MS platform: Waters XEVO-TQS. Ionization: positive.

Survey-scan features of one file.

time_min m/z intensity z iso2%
6.65 445.488 3.0e6 - -
6.65 472.882 2.6e6 - -
6.65 500.532 2.5e6 - -
6.70 260.833 4.3e6 - -
6.70 456.881 4.3e6 - -
6.70 527.734 3.0e6 - -
6.75 349.864 3.9e6 - -
6.75 330.022 3.7e6 - -
6.75 274.658 3.3e6 - -
6.75 360.681 3.0e6 - -
6.75 311.973 2.9e6 - -
6.75 387.115 2.4e6 - -
6.81 263.137 5.6e6 - -
6.81 281.122 4.6e6 - -
6.81 275.042 4.1e6 - -
6.81 274.722 4.1e6 - -
6.81 260.897 3.8e6 - -
6.81 337.255 3.4e6 - -
6.81 429.422 3.0e6 - -
6.81 431.983 2.7e6 - -
6.86 330.727 2.7e6 - -
6.86 456.561 2.5e6 - -
6.91 286.819 3.3e6 - -
6.91 385.451 3.2e6 - -
6.91 472.946 2.8e6 - -
6.96 261.153 4.4e6 - -
6.96 281.187 4.2e6 - -
6.96 261.089 3.8e6 - -
6.96 349.928 3.0e6 - -
6.96 260.641 2.8e6 - -
6.96 360.745 2.8e6 - -
7.02 262.817 5.7e6 - -
7.02 330.790 4.1e6 - -
7.02 278.818 3.9e6 - -
7.02 261.217 3.8e6 - -
7.02 225.822 3.6e6 - -
7.02 278.690 3.5e6 - -
7.02 264.801 3.2e6 - -
7.02 224.222 2.9e6 - -
7.07 286.755 4.6e6 - -
